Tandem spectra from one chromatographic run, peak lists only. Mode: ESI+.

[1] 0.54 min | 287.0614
mz,intensity
87.9771,100
113.0210,5
222.0731,7
287.0616,55

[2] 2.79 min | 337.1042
mz,intensity
164.0712,5
196.9685,4
219.0295,4
337.1035,100

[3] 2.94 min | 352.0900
mz,intensity
235.9948,8
247.9948,31
265.0215,100
307.0320,59

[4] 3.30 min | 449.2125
mz,intensity
91.9060,5
113.0805,4
196.9213,4
199.0576,9
201.0735,47
271.1322,4
289.1409,17
332.7263,4
405.2279,7
449.2115,100

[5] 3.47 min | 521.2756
mz,intensity
169.0474,19
183.0630,5
187.0585,6
201.0735,100
239.1410,11
255.1358,16
271.1661,5
343.1884,9
361.1994,9
448.2433,11
521.2731,94

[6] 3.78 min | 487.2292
mz,intensity
201.0730,5
309.1463,44
327.1184,4
327.1568,71
327.1945,4
456.1096,3
487.2306,100

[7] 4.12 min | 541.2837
mz,intensity
201.0734,100
319.2036,6
347.1313,22
381.2032,4
405.2251,5
497.2889,7
500.2690,7

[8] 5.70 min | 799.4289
mz,intensity
91.9037,4
311.1345,5
464.2515,6
593.2934,9
665.3555,13
677.3867,6
735.4308,100
799.4308,54

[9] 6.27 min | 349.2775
mz,intensity
121.0319,100
139.0424,10
349.2772,11

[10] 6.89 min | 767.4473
mz,intensity
96.9971,6
187.0578,15
263.8658,6
321.1678,21
457.0120,6
497.3067,16
511.3200,7
539.2409,10
603.3812,20
699.4304,45
767.4551,100

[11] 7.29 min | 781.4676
mz,intensity
98.9332,5
135.0808,5
201.0739,20
209.9765,5
321.1678,19
453.4117,5
483.2947,10
508.4835,6
539.2402,8
781.4703,100

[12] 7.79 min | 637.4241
mz,intensity
81.0338,5
81.0701,5
91.9055,5
109.1013,15
119.0860,5
203.0314,6
304.9481,5
305.2446,5
415.3170,5
502.2280,13
550.2580,7
587.3901,6
619.4141,13
637.4185,100

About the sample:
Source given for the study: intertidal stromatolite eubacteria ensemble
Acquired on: Q Exactive
Preparation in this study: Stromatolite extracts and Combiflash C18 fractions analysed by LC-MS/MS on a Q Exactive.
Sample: setting: intertidal pool
Title: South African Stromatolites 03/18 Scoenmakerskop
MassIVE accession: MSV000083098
